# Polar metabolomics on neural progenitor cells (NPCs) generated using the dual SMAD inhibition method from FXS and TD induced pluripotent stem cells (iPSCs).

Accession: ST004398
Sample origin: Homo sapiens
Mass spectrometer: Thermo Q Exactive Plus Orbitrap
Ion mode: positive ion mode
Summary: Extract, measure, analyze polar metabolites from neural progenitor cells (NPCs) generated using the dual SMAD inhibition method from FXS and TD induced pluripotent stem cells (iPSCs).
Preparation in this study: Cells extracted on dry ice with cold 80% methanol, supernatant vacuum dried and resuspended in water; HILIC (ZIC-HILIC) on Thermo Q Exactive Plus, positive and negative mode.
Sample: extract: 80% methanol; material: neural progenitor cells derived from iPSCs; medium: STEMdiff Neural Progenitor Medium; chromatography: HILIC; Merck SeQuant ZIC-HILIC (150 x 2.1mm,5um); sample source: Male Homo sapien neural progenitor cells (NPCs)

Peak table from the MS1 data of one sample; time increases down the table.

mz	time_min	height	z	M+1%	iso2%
447.039	10.27	2.2e5	-	-	-
378.187	10.27	1.9e5	-	-	-
408.161	10.27	1.8e5	-	-	-
596.061	10.27	1.2e5	-	-	-
609.189	10.27	1.0e5	-	-	-
653.152	10.27	9.5e4	-	-	-
70.130	10.27	8.9e4	-	-	-
391.182	10.27	7.7e4	-	-	-
76.274	10.27	6.8e4	-	-	-
116.053	10.27	6.6e4	-	-	-
103.087	10.27	6.4e4	-	-	-
99.067	10.27	5.9e4	-	-	-
106.087	10.27	5.8e4	-	-	-
187.000	10.27	5.7e4	-	-	-
193.109	10.27	5.7e4	-	-	-
87.538	10.27	5.5e4	-	-	-
182.118	10.27	4.9e4	-	-	-
225.196	10.27	4.9e4	-	-	-
195.138	10.27	4.7e4	-	-	-
166.123	10.27	4.6e4	-	-	-
186.077	10.27	3.9e4	-	-	-
349.062	10.30	1.9e5	-	-	-
425.044	10.30	1.3e5	-	-	-
245.077	10.30	9.5e4	-	-	-
366.150	10.30	8.6e4	-	-	-
545.003	10.30	7.2e4	-	-	-
368.094	10.30	6.6e4	-	-	-
228.123	10.30	4.6e4	-	-	-
126.128	10.30	4.3e4	-	-	-
404.026	10.32	5.7e4	-	-	-
127.050	10.32	5.1e4	-	-	-
154.123	10.32	4.8e4	-	-	-
181.122	10.32	4.7e4	-	-	-
120.056	10.34	4.6e4	-	-	-
241.180	10.34	4.6e4	-	-	-
108.081	10.34	4.4e4	-	-	-
262.139	10.39	1.5e5	-	-	-
358.876	10.39	6.5e4	-	-	-
156.150	10.39	4.6e4	-	-	-
210.149	10.39	4.4e4	-	-	-
81.070	10.39	3.7e4	-	-	-
262.907	10.42	2.1e5	-	-	-
290.146	10.42	1.5e5	-	-	-
380.858	10.42	1.4e5	-	-	-
436.866	10.42	9.5e4	-	-	-
158.922	10.42	7.3e4	-	-	-
123.081	10.42	5.0e4	-	-	-
122.097	10.42	4.8e4	-	-	-
399.890	10.42	4.4e4	-	-	-
134.045	10.44	1.7e5	-	-	-
313.064	10.44	1.5e5	-	-	-
217.950	10.44	6.3e4	-	-	-
395.087	10.46	4.4e5	1	13	-
291.082	10.46	3.3e5	-	-	-
496.833	10.46	3.7e4	-	-	-
310.096	10.46	3.6e4	-	-	-
710.364	10.49	4.8e5	-	-	-
828.422	10.49	3.1e5	-	-	-
827.921	10.49	2.6e5	3	138	-
300.892	10.49	1.8e5	-	-	-
621.944	10.49	8.4e4	-	-	-
993.303	10.49	7.9e4	-	-	-
484.277	10.49	4.9e4	-	-	-
319.924	10.49	4.3e4	-	-	-
299.950	10.49	3.5e4	-	-	-
203.007	10.51	4.4e5	1	14	-
621.569	10.51	3.3e5	-	-	-
709.647	10.51	2.9e5	1	33	-
300.984	10.51	1.9e5	-	-	-
340.081	10.51	1.4e5	-	-	-
827.754	10.51	1.0e5	-	-	-
249.072	10.51	7.5e4	-	-	-
261.037	10.51	7.1e4	-	-	-
458.848	10.51	6.4e4	-	-	-
167.082	10.51	5.6e4	-	-	-
212.105	10.51	4.7e4	-	-	-
191.093	10.51	4.5e4	-	-	-
278.881	10.51	4.3e4	-	-	-
710.934	10.51	4.0e4	-	-	-
240.925	10.51	3.5e4	-	-	-
621.443	10.54	4.6e5	-	-	-
175.144	10.54	4.4e5	-	-	-
621.193	10.54	3.8e5	2	70	-
710.507	10.54	2.3e5	-	-	-
621.819	10.54	1.3e5	-	-	-
828.756	10.54	1.1e5	-	-	-
215.154	10.54	8.5e4	-	-	-
322.874	10.54	6.6e4	-	-	-
280.984	10.54	5.7e4	-	-	-
439.883	10.54	5.0e4	-	-	-
152.107	10.54	3.8e4	-	-	-
150.027	10.54	3.8e4	-	-	-
78.897	10.54	3.6e4	-	-	-
828.088	10.56	4.3e5	-	-	-
164.930	10.56	1.7e5	-	-	-
621.067	10.56	1.4e5	-	-	-
379.916	10.56	1.1e5	-	-	-
993.504	10.56	9.7e4	-	-	-
993.705	10.56	8.4e4	-	-	-
183.975	10.56	7.6e4	-	-	-
281.939	10.56	6.4e4	-	-	-
223.955	10.56	6.3e4	-	-	-
303.921	10.56	5.9e4	-	-	-
244.033	10.56	5.7e4	-	-	-
141.077	10.56	4.1e4	-	-	-
232.169	10.56	3.3e4	-	-	-
621.318	10.58	4.5e5	-	-	-
218.984	10.58	1.5e5	-	-	-
260.020	10.58	8.3e4	-	-	-
994.105	10.58	5.5e4	-	-	-
440.825	10.58	4.6e4	-	-	-
78.881	10.58	4.2e4	-	-	-
238.038	10.61	5.6e5	1	10	-
330.073	10.61	1.9e5	-	-	-
220.925	10.61	1.4e5	-	-	-
322.965	10.61	6.0e4	-	-	-
710.792	10.61	5.8e4	-	-	-
270.315	10.61	4.4e4	-	-	-
297.916	10.61	4.3e4	-	-	-
259.957	10.63	5.7e4	-	-	-
242.999	10.63	5.5e4	-	-	-
257.006	10.63	5.5e4	-	-	-
275.934	10.63	5.0e4	-	-	-
273.189	10.63	4.9e4	-	-	-
382.182	10.68	7.2e4	-	-	-
560.471	10.68	5.0e4	-	-	-
436.342	10.68	4.0e4	-	-	-
206.152	10.70	2.2e5	-	-	-
440.187	10.70	8.6e4	-	-	-
590.090	10.70	8.0e4	-	-	-
153.066	10.70	5.3e4	-	-	-
325.143	10.70	3.4e4	-	-	-
175.119	10.73	2.9e5	-	-	-
248.076	10.73	2.9e5	-	-	-
454.203	10.73	1.4e5	-	-	-
293.134	10.73	9.7e4	-	-	-
320.109	10.73	5.5e4	-	-	-
168.138	10.73	4.5e4	-	-	-
143.049	10.73	4.4e4	-	-	-
254.175	10.73	4.4e4	-	-	-
227.201	10.73	3.6e4	-	-	-
657.123	10.75	2.1e5	-	-	-
444.031	10.75	2.0e5	-	-	-
188.176	10.75	1.1e5	-	-	-
691.061	10.75	4.1e4	-	-	-
150.027	10.75	3.9e4	-	-	-
362.211	10.75	3.5e4	-	-	-
277.103	10.78	3.9e5	-	-	-
669.079	10.78	2.9e5	1	29	58
651.114	10.78	1.5e5	-	-	-
259.092	10.78	1.3e5	-	-	-
733.106	10.78	1.1e5	-	-	-
257.153	10.78	8.1e4	-	-	-
70.571	10.78	7.2e4	-	-	-
250.051	10.78	6.5e4	-	-	-
121.076	10.78	5.9e4	-	-	-
657.149	10.78	5.4e4	-	-	-
141.091	10.78	4.7e4	-	-	-
114.128	10.78	4.1e4	-	-	-
182.118	10.78	3.9e4	-	-	-
309.165	10.80	4.1e5	-	-	-
285.069	10.80	7.8e4	-	-	-
484.116	10.80	7.6e4	-	-	-
448.290	10.80	6.1e4	-	-	-
212.085	10.80	6.0e4	-	-	-
284.961	10.80	5.7e4	-	-	-
213.094	10.80	5.5e4	-	-	-
183.149	10.80	4.5e4	-	-	-
120.089	10.80	3.9e4	-	-	-
186.222	10.80	3.9e4	-	-	-
194.154	10.80	3.8e4	-	-	-
223.173	10.82	5.1e4	-	-	-
200.165	10.82	4.4e4	-	-	-
241.180	10.82	4.2e4	-	-	-
156.150	10.82	3.6e4	-	-	-
226.180	10.82	3.5e4	-	-	-
271.053	10.85	4.1e5	-	-	-
245.077	10.85	2.1e5	-	-	-
711.126	10.85	8.1e4	-	-	-
287.027	10.85	6.3e4	-	-	-
310.096	10.85	5.2e4	-	-	-
306.075	10.85	5.0e4	-	-	-
85.040	10.85	4.6e4	-	-	-
97.065	10.85	4.6e4	-	-	-
157.170	10.85	4.4e4	-	-	-
112.112	10.85	4.0e4	-	-	-
164.107	10.85	3.3e4	-	-	-
259.021	10.87	7.6e4	-	-	-
178.098	10.87	5.3e4	-	-	-
186.077	10.87	3.8e4	-	-	-
154.123	10.87	3.6e4	-	-	-
164.921	10.90	9.5e4	-	-	-
244.024	10.90	7.3e4	-	-	-
212.105	10.90	5.4e4	-	-	-
544.457	10.90	5.0e4	-	-	-
300.974	10.90	5.0e4	-	-	-
224.979	10.90	4.9e4	-	-	-
204.008	10.90	3.9e4	-	-	-
142.939	10.92	2.0e5	-	-	-
202.997	10.92	5.2e4	-	-	-
115.050	10.92	3.8e4	-	-	-
121.101	10.92	3.6e4	-	-	-
187.097	10.92	3.6e4	-	-	-
547.972	10.94	3.4e5	1	26	-
506.944	10.94	2.6e5	1	28	23
528.942	10.94	1.5e5	-	-	-
530.034	10.94	1.4e5	-	-	-
604.922	10.94	1.1e5	-	-	-
523.972	10.94	8.4e4	-	-	-
524.956	10.94	7.0e4	-	-	-
566.925	10.94	5.4e4	-	-	-
188.092	10.94	5.2e4	-	-	-
182.093	10.94	4.5e4	-	-	-
216.123	10.94	3.8e4	-	-	-
506.958	10.97	3.8e5	-	-	-
188.116	10.97	2.3e5	-	-	-
375.224	10.97	7.3e4	-	-	-
626.904	10.97	7.2e4	-	-	-
96.056	10.99	5.6e4	-	-	-
135.067	10.99	5.5e4	-	-	-
123.081	10.99	5.0e4	-	-	-
273.189	10.99	4.5e4	-	-	-
99.044	10.99	4.3e4	-	-	-
164.107	10.99	3.6e4	-	-	-
357.934	10.99	3.6e4	-	-	-
274.041	11.02	1.1e5	-	-	-
228.196	11.02	4.4e4	-	-	-
252.972	11.02	3.8e4	-	-	-
137.096	11.02	3.5e4	-	-	-
297.057	11.04	4.1e5	1	17	15
236.998	11.04	3.0e5	-	-	-
256.030	11.04	2.7e5	-	-	-
354.007	11.04	1.2e5	-	-	-
278.012	11.04	1.0e5	-	-	-
410.958	11.04	4.8e4	-	-	-
200.128	11.04	4.6e4	-	-	-
321.075	11.06	7.0e4	-	-	-
135.081	11.06	5.1e4	-	-	-
243.026	11.06	4.8e4	-	-	-
171.142	11.06	3.8e4	-	-	-
309.129	11.09	1.4e5	-	-	-
378.959	11.09	8.0e4	-	-	-
555.000	11.09	7.2e4	-	-	-
285.200	11.09	5.3e4	-	-	-
340.019	11.09	5.1e4	-	-	-
179.049	11.09	5.0e4	-	-	-
232.169	11.09	4.7e4	-	-	-
264.071	11.11	2.0e5	-	-	-
388.181	11.11	8.2e4	-	-	-
724.963	11.11	7.7e4	-	-	-
286.053	11.11	6.6e4	-	-	-
212.105	11.11	5.6e4	-	-	-
167.118	11.11	5.2e4	-	-	-
680.999	11.11	5.1e4	-	-	-
127.039	11.11	4.9e4	-	-	-
173.129	11.11	4.5e4	-	-	-
113.060	11.11	4.4e4	-	-	-
120.089	11.11	3.4e4	-	-	-
400.970	11.14	2.6e5	-	-	-
386.061	11.14	1.6e5	-	-	-
440.962	11.14	1.6e5	-	-	-
403.999	11.14	1.2e5	-	-	-
702.980	11.14	9.5e4	-	-	-
382.959	11.14	8.5e4	-	-	-
422.952	11.14	6.0e4	-	-	-
176.093	11.14	4.8e4	-	-	-
704.944	11.14	4.0e4	-	-	-
384.967	11.16	3.4e5	-	-	-
460.950	11.16	9.3e4	-	-	-
131.082	11.16	6.6e4	-	-	-
482.931	11.16	6.1e4	-	-	-
425.981	11.16	4.8e4	-	-	-
556.137	11.16	4.8e4	-	-	-
124.112	11.16	4.7e4	-	-	-
297.242	11.16	4.1e4	-	-	-
580.909	11.16	4.0e4	-	-	-
109.065	11.16	3.9e4	-	-	-
313.176	11.16	3.6e4	-	-	-
175.131	11.16	3.3e4	-	-	-
161.128	11.18	1.2e5	-	-	-
606.084	11.18	1.2e5	-	-	-
187.181	11.18	4.3e4	-	-	-
186.149	11.18	4.2e4	-	-	-
251.185	11.18	4.1e4	-	-	-
239.106	11.21	2.8e5	-	-	-
258.110	11.21	1.3e5	-	-	-
123.092	11.21	3.9e4	-	-	-
151.075	11.23	3.2e4	-	-	-
198.124	11.23	3.1e4	-	-	-
483.992	11.26	4.6e5	1	10	-
406.949	11.26	9.9e4	-	-	-
505.959	11.26	9.7e4	-	-	-
524.901	11.26	4.7e4	-	-	-
187.097	11.26	3.5e4	-	-	-
298.187	11.28	1.8e5	-	-	-
505.976	11.28	7.1e4	-	-	-
154.123	11.28	3.9e4	-	-	-
353.003	11.30	6.6e4	-	-	-
362.211	11.30	3.9e4	-	-	-
83.050	11.30	3.5e4	-	-	-
213.148	11.30	3.1e4	-	-	-
351.151	11.35	3.8e5	1	17	-
268.212	11.35	4.5e4	-	-	-
125.096	11.35	3.1e4	-	-	-
344.049	11.38	7.8e4	-	-	-
169.086	11.38	5.0e4	-	-	-
357.934	11.38	4.0e4	-	-	-
328.075	11.40	3.3e5	-	-	-
263.087	11.40	1.5e5	-	-	-
226.123	11.40	5.1e4	-	-	-
178.097	11.40	3.6e4	-	-	-
201.123	11.40	3.5e4	-	-	-
180.044	11.40	3.4e4	-	-	-
284.961	11.45	6.1e4	-	-	-
171.138	11.45	3.9e4	-	-	-
115.055	11.45	3.7e4	-	-	-
108.081	11.45	3.7e4	-	-	-
182.118	11.47	4.3e4	-	-	-
114.128	11.47	4.0e4	-	-	-
204.007	11.50	5.6e4	-	-	-
141.091	11.50	5.4e4	-	-	-
281.939	11.50	5.3e4	-	-	-
275.175	11.50	3.5e4	-	-	-
270.315	11.52	3.7e4	-	-	-
117.074	11.54	8.0e4	-	-	-
167.118	11.54	4.6e4	-	-	-
139.098	11.54	4.4e4	-	-	-
380.858	11.54	3.8e4	-	-	-
171.142	11.54	3.7e4	-	-	-
211.169	11.54	3.4e4	-	-	-
121.101	11.54	3.3e4	-	-	-
424.102	11.57	4.8e5	1	15	-
446.084	11.57	1.3e5	-	-	-
190.050	11.57	5.5e4	-	-	-
284.295	11.57	3.9e4	-	-	-
269.247	11.57	3.5e4	-	-	-
369.249	11.59	2.4e5	1	19	-
185.128	11.59	1.9e5	-	-	-
300.891	11.59	1.1e5	-	-	-
197.129	11.59	4.9e4	-	-	-
322.873	11.59	4.0e4	-	-	-
137.107	11.59	3.9e4	-	-	-
109.065	11.59	3.7e4	-	-	-
223.154	11.59	3.7e4	-	-	-
388.181	11.59	3.6e4	-	-	-
232.169	11.62	3.6e4	-	-	-
306.075	11.64	1.2e5	-	-	-
328.057	11.64	4.1e4	-	-	-
159.100	11.64	3.5e4	-	-	-
379.916	11.66	4.6e4	-	-	-
186.222	11.66	3.5e4	-	-	-
199.169	11.69	5.1e4	-	-	-
262.907	11.71	1.5e5	-	-	-
200.128	11.71	5.3e4	-	-	-
185.154	11.71	4.4e4	-	-	-
201.123	11.71	3.4e4	-	-	-
325.143	11.71	3.3e4	-	-	-
165.071	11.74	3.7e4	-	-	-
284.889	11.74	3.4e4	-	-	-
179.129	11.76	8.2e4	-	-	-
147.055	11.76	3.8e4	-	-	-
258.170	11.76	3.0e4	-	-	-
189.135	11.78	1.4e5	-	-	-
357.249	11.78	1.3e5	-	-	-
114.128	11.78	4.3e4	-	-	-
211.169	11.78	4.3e4	-	-	-
516.426	11.78	4.1e4	-	-	-
107.086	11.78	3.7e4	-	-	-
180.904	11.81	6.5e4	-	-	-
126.128	11.81	5.7e4	-	-	-
135.067	11.81	5.0e4	-	-	-
85.040	11.81	4.4e4	-	-	-
141.077	11.81	4.2e4	-	-	-
115.050	11.81	4.2e4	-	-	-
236.164	11.81	4.0e4	-	-	-
186.008	11.81	3.8e4	-	-	-
297.916	11.81	3.6e4	-	-	-
197.008	11.81	3.6e4	-	-	-
322.874	11.81	3.2e4	-	-	-
250.038	11.83	1.7e5	-	-	-
158.922	11.83	6.1e4	-	-	-
286.958	11.83	5.8e4	-	-	-
105.034	11.83	5.7e4	-	-	-
171.138	11.83	3.4e4	-	-	-
151.075	11.83	3.2e4	-	-	-
303.921	11.86	7.2e4	-	-	-
130.123	11.86	4.8e4	-	-	-
142.061	11.86	4.8e4	-	-	-
212.105	11.86	3.8e4	-	-	-
297.242	11.86	3.8e4	-	-	-
140.071	11.86	3.8e4	-	-	-
196.126	11.86	3.3e4	-	-	-
197.117	11.86	3.0e4	-	-	-
598.067	11.88	5.9e4	-	-	-
174.112	11.88	5.0e4	-	-	-
422.036	11.88	5.0e4	-	-	-
178.098	11.88	4.4e4	-	-	-
171.157	11.88	4.2e4	-	-	-
197.017	11.88	4.0e4	-	-	-
170.081	11.88	3.5e4	-	-	-
